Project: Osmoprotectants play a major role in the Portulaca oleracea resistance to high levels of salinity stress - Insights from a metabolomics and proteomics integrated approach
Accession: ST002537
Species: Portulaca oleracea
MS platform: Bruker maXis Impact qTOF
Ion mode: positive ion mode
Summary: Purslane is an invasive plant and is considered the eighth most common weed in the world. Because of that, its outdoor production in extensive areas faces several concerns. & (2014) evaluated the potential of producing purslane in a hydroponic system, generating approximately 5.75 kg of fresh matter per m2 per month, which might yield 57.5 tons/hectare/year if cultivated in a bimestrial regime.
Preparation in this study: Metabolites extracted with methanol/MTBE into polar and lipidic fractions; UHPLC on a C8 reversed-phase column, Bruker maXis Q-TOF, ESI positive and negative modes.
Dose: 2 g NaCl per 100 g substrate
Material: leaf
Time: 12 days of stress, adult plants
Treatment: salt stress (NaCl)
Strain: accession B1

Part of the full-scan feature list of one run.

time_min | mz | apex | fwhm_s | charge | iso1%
15.73 | 842.678 | 9.2e2 | 19 | - | -
15.73 | 925.668 | 8.6e2 | 8 | - | -
15.74 | 820.746 | 2.3e3 | 30 | - | -
15.74 | 299.261 | 8.6e2 | 6 | - | -
15.75 | 306.896 | 1.0e3 | 6 | - | -
15.75 | 810.085 | 8.8e2 | 8 | - | -
15.75 | 720.194 | 8.3e2 | 23 | - | -
15.76 | 714.626 | 8.4e2 | 6 | - | -
15.77 | 654.337 | 8.5e2 | 6 | - | -
15.77 | 300.897 | 9.5e2 | 33 | - | -
15.77 | 778.237 | 8.6e2 | 8 | - | -
15.78 | 901.731 | 2.1e3 | 11 | 1 | 63
15.78 | 759.225 | 1.3e3 | 29 | - | -
15.78 | 933.874 | 1.2e3 | 19 | - | -
15.79 | 971.787 | 2.1e3 | 9 | - | -
15.80 | 639.529 | 1.3e3 | 13 | - | -
15.80 | 329.007 | 1.2e3 | 77 | - | -
15.80 | 491.840 | 9.4e2 | 16 | - | -
15.80 | 1012.729 | 9.0e2 | 8 | - | -
15.80 | 438.381 | 8.4e2 | 7 | - | -
15.81 | 838.603 | 9.3e2 | 73 | - | -
15.82 | 664.473 | 1.4e3 | 4 | - | -
15.82 | 972.790 | 1.1e3 | 13 | - | -
15.82 | 829.673 | 9.9e2 | 17 | - | -
15.82 | 378.902 | 9.3e2 | 11 | - | -
15.82 | 782.726 | 1.4e3 | 42 | - | -
15.82 | 836.280 | 1.1e3 | 5 | - | -
15.82 | 825.699 | 9.6e2 | 24 | - | -
15.82 | 681.496 | 8.8e2 | 20 | - | -
15.83 | 713.625 | 1.1e3 | 78 | - | -
15.83 | 867.690 | 1.0e3 | 8 | - | -
15.85 | 772.721 | 1.1e3 | 9 | - | -
15.86 | 948.799 | 1.0e3 | 7 | 1 | 69
15.86 | 719.858 | 9.4e2 | 4 | - | -
15.86 | 470.337 | 8.6e2 | 17 | - | -
15.87 | 329.174 | 1.3e3 | 18 | - | -
15.87 | 461.365 | 1.0e3 | 30 | - | -
15.87 | 700.848 | 9.0e2 | 15 | - | -
15.87 | 662.153 | 8.7e2 | 6 | - | -
15.87 | 729.599 | 1.2e3 | 57 | - | -
15.87 | 730.602 | 1.2e3 | 47 | - | -
15.87 | 550.631 | 9.0e2 | 16 | - | -
15.87 | 955.191 | 8.2e2 | 3 | - | -
15.88 | 810.084 | 8.4e2 | 16 | - | -
15.89 | 631.582 | 1.4e3 | 12 | 1 | 46
15.89 | 722.518 | 1.2e3 | 9 | - | -
15.89 | 781.063 | 8.3e2 | 11 | - | -
15.90 | 836.612 | 1.1e3 | 3 | - | -
15.90 | 867.624 | 9.3e2 | 7 | - | -
15.91 | 549.563 | 8.9e2 | 5 | - | -
15.92 | 816.931 | 9.2e2 | 22 | - | -
15.92 | 703.580 | 8.2e2 | 5 | - | -
15.92 | 395.369 | 1.5e3 | 25 | - | -
15.92 | 795.730 | 8.9e2 | 3 | - | -
15.92 | 297.244 | 8.9e2 | 37 | - | -
15.93 | 758.889 | 9.4e2 | 25 | - | -
15.93 | 926.168 | 8.6e2 | 7 | - | -
15.96 | 884.775 | 8.6e2 | 10 | - | -
15.97 | 615.609 | 1.2e3 | 11 | - | -
15.97 | 925.667 | 1.1e3 | 11 | - | -
15.97 | 535.550 | 8.8e2 | 2 | - | -
15.98 | 615.609 | 1.2e3 | 11 | - | -
16.00 | 778.236 | 1.1e3 | 16 | - | -
16.00 | 797.583 | 9.6e2 | 23 | - | -
16.00 | 992.928 | 9.1e2 | 7 | - | -
16.00 | 421.313 | 8.6e2 | 4 | - | -
16.01 | 300.897 | 9.5e2 | 33 | - | -
16.01 | 367.115 | 8.8e2 | 18 | - | -
16.02 | 821.588 | 2.4e3 | 11 | - | -
16.02 | 667.548 | 1.1e3 | 9 | - | -
16.02 | 388.255 | 9.2e2 | 4 | - | -
16.02 | 341.319 | 9.7e2 | 9 | - | -
16.02 | 463.360 | 9.5e2 | 10 | - | -
16.02 | 395.297 | 8.6e2 | 9 | - | -
16.03 | 800.659 | 2.1e3 | 10 | 1 | 81
16.03 | 327.233 | 1.4e3 | 8 | - | -
16.03 | 808.702 | 1.2e3 | 9 | - | -
16.03 | 839.600 | 1.1e3 | 11 | - | -
16.03 | 767.199 | 1.1e3 | 5 | - | -
16.03 | 599.485 | 9.8e2 | 10 | - | -
16.03 | 327.306 | 9.1e2 | 11 | - | -
16.04 | 805.610 | 2.0e3 | 12 | - | -
16.04 | 822.680 | 1.6e3 | 11 | - | -
16.04 | 766.955 | 1.1e3 | 10 | - | -
16.04 | 780.667 | 1.0e3 | 9 | - | -
16.05 | 765.620 | 1.1e3 | 8 | - | -
16.05 | 1313.049 | 1.0e3 | 11 | - | -
16.06 | 353.249 | 1.2e3 | 5 | - | -
16.06 | 958.885 | 1.1e3 | 25 | - | -
16.06 | 794.685 | 1.0e3 | 7 | - | -
16.06 | 883.735 | 8.9e2 | 8 | - | -
16.06 | 531.421 | 8.9e2 | 4 | - | -
16.06 | 285.185 | 8.5e2 | 9 | - | -
16.07 | 804.581 | 2.2e3 | 14 | - | -
16.07 | 767.354 | 2.0e3 | 6 | 1 | 50
16.07 | 822.592 | 1.6e3 | 12 | - | -
16.07 | 809.707 | 1.3e3 | 6 | - | -
16.07 | 719.858 | 8.9e2 | 9 | - | -
16.07 | 806.616 | 1.5e3 | 12 | - | -
16.07 | 369.353 | 1.4e3 | 57 | - | -
